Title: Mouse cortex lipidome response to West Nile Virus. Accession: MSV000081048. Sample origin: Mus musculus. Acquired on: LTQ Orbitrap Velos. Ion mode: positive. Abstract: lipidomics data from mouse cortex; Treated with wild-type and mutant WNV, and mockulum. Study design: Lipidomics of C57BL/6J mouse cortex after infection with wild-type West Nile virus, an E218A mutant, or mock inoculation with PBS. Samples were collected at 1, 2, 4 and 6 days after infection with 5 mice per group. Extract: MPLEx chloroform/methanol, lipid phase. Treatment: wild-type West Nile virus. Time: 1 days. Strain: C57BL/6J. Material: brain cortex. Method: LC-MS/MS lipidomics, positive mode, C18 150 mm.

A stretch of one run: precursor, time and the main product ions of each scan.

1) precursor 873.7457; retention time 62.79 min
(124.9998,3)
(184.0730,100)
(185.0767,26)
(186.0774,17)

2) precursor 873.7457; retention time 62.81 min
(429.4519,42)
(430.4204,49)
(466.4091,69)
(467.5695,42)
(489.5228,23)
(506.2622,100)
(507.4017,66)
(551.6918,27)
(815.6005,26)
(855.5858,62)

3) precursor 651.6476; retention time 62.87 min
(185.2337,7)
(341.2785,14)
(342.0805,5)
(367.3523,6)
(368.8142,4)
(386.4674,6)
(620.7082,9)
(621.6727,33)
(631.8641,6)
(633.7290,100)

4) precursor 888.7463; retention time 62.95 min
(512.3800,28)
(584.5383,27)
(703.7216,28)
(708.3617,40)
(812.8220,100)
(828.5332,23)
(852.6676,73)
(853.8002,20)
(870.7675,56)
(871.7190,27)

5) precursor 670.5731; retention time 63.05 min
(268.2311,3)
(296.3376,2)
(385.3093,9)
(607.6036,30)
(610.5688,2)
(625.5880,43)
(634.7522,9)
(635.6333,3)
(652.6369,100)
(653.4964,24)

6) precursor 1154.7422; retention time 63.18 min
(520.2167,58)
(527.3826,47)
(528.5408,38)
(531.4587,34)
(818.6678,33)
(856.0570,33)
(866.7576,42)
(1068.2739,76)
(1095.2311,73)
(1136.7317,100)

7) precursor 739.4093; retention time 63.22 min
(325.2717,6)
(339.9707,18)
(347.3362,24)
(354.4108,4)
(365.4442,100)
(641.5226,7)
(696.5302,6)
(711.0642,9)
(721.6277,35)
(722.3896,27)

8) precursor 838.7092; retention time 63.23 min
(95.0855,14)
(120.9653,11)
(146.9819,31)
(184.0728,100)
(207.9986,17)
(290.2835,60)
(291.2867,61)
(292.2889,15)
(655.6171,64)
(773.5397,10)

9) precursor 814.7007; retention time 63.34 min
(183.9713,3)
(208.0399,2)
(629.5654,12)
(634.7944,11)
(673.5863,7)
(716.6073,7)
(771.6184,11)
(796.7186,100)

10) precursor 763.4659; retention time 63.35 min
(183.9937,22)
(184.9184,2)
(321.9557,19)
(389.3556,40)
(406.3009,2)
(407.3940,100)
(578.5790,3)
(621.6513,3)
(744.8450,2)
(746.2954,29)

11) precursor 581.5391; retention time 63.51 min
(149.0303,9)
(213.1090,9)
(315.3164,8)
(340.0970,11)
(343.4186,13)
(421.5182,8)
(525.2391,100)
(526.3057,17)
(559.8919,16)
(565.1136,17)

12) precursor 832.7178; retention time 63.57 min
(183.9645,100)
(414.2598,11)
(492.4871,15)
(649.5948,30)
(670.7394,34)
(691.6979,21)
(745.5916,18)
(773.5312,98)
(789.5759,100)
(814.7720,63)

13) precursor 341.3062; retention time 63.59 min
(109.0403,18)
(137.0233,20)
(183.0912,5)
(213.2687,8)
(231.1098,9)
(249.2153,21)
(251.1838,5)
(267.2796,65)
(285.2869,100)
(323.2426,16)

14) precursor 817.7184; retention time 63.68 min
(184.0283,100)
(367.4314,7)
(523.3577,25)
(533.3176,6)
(633.6515,6)
(719.6555,8)
(759.0920,6)
(761.6580,6)
(799.7283,23)
(808.6080,9)

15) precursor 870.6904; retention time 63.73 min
(183.9811,100)
(502.4290,3)
(785.6272,3)
(794.8446,3)
(807.5320,6)
(812.6219,4)
(827.3344,3)
(834.7017,3)
(851.8206,3)
(852.6982,6)

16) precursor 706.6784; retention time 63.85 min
(184.0411,6)
(408.3358,4)
(454.1986,5)
(579.4478,29)
(580.4312,100)
(581.3665,26)
(622.5015,4)
(688.7545,5)
(689.7471,7)
(706.6799,57)

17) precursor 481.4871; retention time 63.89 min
(406.4387,6)
(407.3979,17)
(409.5028,3)
(425.3948,5)
(426.4397,37)
(427.4491,100)

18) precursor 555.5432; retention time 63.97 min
(309.0368,16)
(329.1154,17)
(366.2560,25)
(481.6558,16)
(497.2376,25)
(499.4677,57)
(525.3618,22)
(528.6031,30)
(537.4389,100)
(538.7057,74)

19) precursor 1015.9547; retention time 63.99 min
(628.5515,18)
(629.5498,51)
(630.5345,100)
(631.5929,58)
(635.5612,15)
(636.6066,15)
(708.5193,18)
(734.5724,12)
(997.7986,78)
(998.9263,12)

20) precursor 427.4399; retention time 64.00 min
(216.2336,40)
(244.1628,54)
(286.2913,100)
(301.3715,35)
(314.3180,38)
(315.2746,48)
(328.3641,70)
(329.3128,86)
(342.3434,41)
(343.3087,60)

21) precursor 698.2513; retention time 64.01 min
(149.0445,60)
(167.0551,14)
(221.0838,100)
(225.0424,79)
(239.0942,43)
(281.0507,34)
(295.1023,34)
(299.0611,40)
(355.0693,8)
(369.1207,12)

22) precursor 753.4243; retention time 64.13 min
(339.9736,18)
(361.3342,32)
(379.3316,100)
(736.2697,34)

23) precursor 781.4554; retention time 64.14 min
(361.2289,43)
(444.4348,40)
(485.1360,42)
(497.5597,35)
(601.7667,100)
(657.7969,28)
(683.4529,27)
(696.5823,22)
(738.7196,70)
(764.0284,35)

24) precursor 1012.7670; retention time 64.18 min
(385.3224,4)
(530.6113,3)
(548.5527,4)
(607.5420,18)
(628.5197,100)
(633.5900,5)
(772.5682,3)
(994.8145,33)

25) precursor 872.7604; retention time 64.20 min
(184.0022,28)
(311.3422,10)
(312.3028,14)
(597.6517,9)
(598.5172,100)
(599.4344,19)
(687.5947,7)
(814.7574,7)
(836.9191,9)
(854.8029,17)

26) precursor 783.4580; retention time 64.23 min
(184.1094,17)
(185.0449,8)
(479.4123,8)
(600.6787,11)
(603.6404,24)
(621.7943,18)
(685.8016,12)
(724.6230,100)
(740.7035,82)
(765.7252,10)

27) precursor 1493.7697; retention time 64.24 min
(337.3384,3)
(597.5758,25)
(623.5321,23)
(847.6263,3)
(853.5638,5)
(871.4930,92)
(879.5439,5)
(895.6105,5)
(896.5669,3)
(897.4882,100)

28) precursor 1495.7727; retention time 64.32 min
(597.5099,15)
(598.5626,22)
(623.5009,17)
(624.4606,30)
(871.3965,80)
(872.4309,89)
(873.5336,31)
(897.4634,79)
(898.4855,100)
(899.5560,20)

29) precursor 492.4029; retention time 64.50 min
(213.0784,40)
(250.2895,34)
(333.0493,25)
(381.2932,26)
(404.3783,39)
(416.4348,45)
(432.3481,36)
(437.3253,30)
(449.3393,63)
(475.3802,100)

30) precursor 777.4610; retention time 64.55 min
(370.9715,100)
(658.8602,2)
(759.6631,4)
